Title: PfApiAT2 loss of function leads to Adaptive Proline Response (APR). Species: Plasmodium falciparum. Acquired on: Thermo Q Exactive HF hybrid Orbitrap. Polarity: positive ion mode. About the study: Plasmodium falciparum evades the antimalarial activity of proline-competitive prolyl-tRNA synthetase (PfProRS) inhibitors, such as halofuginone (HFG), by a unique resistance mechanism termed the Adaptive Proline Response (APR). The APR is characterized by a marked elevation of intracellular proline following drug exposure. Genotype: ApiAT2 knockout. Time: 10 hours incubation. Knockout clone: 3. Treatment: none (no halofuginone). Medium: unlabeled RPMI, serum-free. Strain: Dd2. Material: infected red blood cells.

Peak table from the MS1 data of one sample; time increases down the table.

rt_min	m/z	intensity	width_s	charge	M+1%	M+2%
13.86	755.296	2.1e5	5	-	-	-
13.86	721.002	5.4e5	1	-	-	-
13.86	794.837	3.3e5	3	-	-	-
13.86	798.417	3.0e5	5	-	-	-
13.87	720.522	4.0e5	4	-	-	-
13.87	631.210	3.1e5	5	-	-	-
13.87	799.049	3.1e5	4	-	-	-
13.87	688.319	6.3e5	2	2	57	-
13.87	794.117	4.9e5	1	-	-	-
13.87	796.416	3.7e5	4	-	-	-
13.87	723.379	2.9e5	3	-	-	-
13.87	753.750	2.2e5	2	-	-	-
13.88	798.367	4.1e5	5	-	-	-
13.88	723.139	2.7e5	2	-	-	-
13.88	794.047	2.3e5	3	-	-	-
13.88	722.061	2.1e5	3	-	-	-
13.88	685.950	2.1e5	2	-	-	-
13.88	793.729	3.6e5	3	3	102	-
13.88	793.260	2.4e5	3	-	-	-
13.88	795.681	2.3e5	4	-	-	-
13.89	794.519	6.8e5	1	-	-	-
13.89	796.314	4.0e5	5	-	-	-
13.89	755.198	3.9e5	4	-	-	-
13.89	719.285	3.9e5	6	-	-	-
13.89	685.863	3.5e5	2	-	-	-
13.89	794.893	3.4e5	7	-	-	-
13.89	722.151	2.8e5	6	-	-	-
13.89	755.594	2.8e5	3	-	-	-
13.89	793.945	5.2e5	1	-	-	-
13.89	794.620	4.7e5	2	-	-	-
13.89	631.335	4.5e5	4	-	-	-
13.89	754.945	4.1e5	4	-	-	-
13.89	796.048	3.2e5	2	-	-	-
13.89	720.667	3.2e5	3	-	-	-
13.89	793.413	3.0e5	2	-	-	-
13.89	657.823	2.3e5	2	-	-	-
13.89	758.598	4.0e5	4	-	-	-
13.89	722.196	3.1e5	6	-	-	-
13.90	688.409	1.2e6	2	1	11	-
13.90	658.566	7.3e5	3	-	-	-
13.90	755.100	5.8e5	1	-	-	-
13.90	795.368	4.4e5	2	-	-	-
13.90	798.524	4.1e5	2	-	-	-
13.90	753.198	3.0e5	3	-	-	-
13.90	754.843	2.8e5	3	2	106	-
13.90	687.817	2.5e5	4	-	-	-
13.90	795.096	2.1e5	2	-	-	-
13.90	793.893	3.0e5	3	-	-	-
13.90	717.669	2.9e5	3	-	-	-
13.90	686.633	2.8e5	4	-	-	-
13.90	689.591	2.6e5	3	-	-	-
13.90	755.649	2.5e5	4	-	-	-
13.91	688.773	9.2e5	3	-	-	-
13.91	794.267	8.1e5	8	-	-	-
13.91	757.699	5.0e5	5	-	-	-
13.91	719.238	3.8e5	2	1	54	-
13.91	755.047	3.5e5	4	-	-	-
13.91	754.897	3.3e5	2	-	-	-
13.91	794.723	3.1e5	2	-	-	-
13.91	719.382	2.8e5	5	-	-	-
13.91	720.571	5.2e5	3	-	-	-
13.91	687.681	4.3e5	2	-	-	-
13.91	795.520	3.1e5	3	-	-	-
13.91	794.998	2.8e5	3	-	-	-
13.91	606.082	2.4e5	4	-	-	-
13.91	753.747	2.3e5	2	-	-	-
13.91	765.250	2.3e5	2	-	-	-
13.91	759.343	2.2e5	2	-	-	-
13.92	757.598	1.1e6	1	-	-	-
13.92	756.595	8.0e5	2	-	-	-
13.92	688.864	7.7e5	1	-	-	-
13.92	794.317	7.5e5	7	-	-	-
13.92	631.251	4.2e5	2	-	-	-
13.92	719.763	4.0e5	1	-	-	-
13.92	688.272	3.8e5	4	-	-	-
13.92	718.571	3.7e5	5	3	86	-
13.92	687.769	2.5e5	2	-	-	-
13.92	723.807	2.2e5	4	-	-	-
13.92	756.446	8.2e5	5	-	-	-
13.92	720.427	7.9e5	1	-	-	-
13.92	718.472	3.2e5	4	-	-	-
13.92	759.549	3.1e5	7	-	-	-
13.93	796.788	6.7e5	2	-	-	-
13.93	798.420	6.1e5	6	-	-	-
13.93	798.155	3.8e5	4	1	73	-
13.93	796.525	3.7e5	1	-	-	-
13.93	754.246	3.7e5	1	-	-	-
13.93	722.095	3.5e5	3	-	-	-
13.93	793.786	3.3e5	4	-	-	-
13.93	755.901	3.3e5	4	-	-	-
13.93	790.992	2.9e5	2	-	-	-
13.93	759.995	2.1e5	3	-	-	-
13.93	688.363	9.7e5	3	-	-	-
13.93	796.262	8.9e5	1	-	-	-
13.93	794.735	6.5e5	2	-	-	-
13.93	720.472	4.7e5	2	-	-	-
13.93	794.677	4.5e5	5	-	-	-
13.93	721.666	4.1e5	5	-	-	-
13.93	718.331	3.5e5	5	-	-	-
13.93	754.346	3.5e5	5	-	-	-
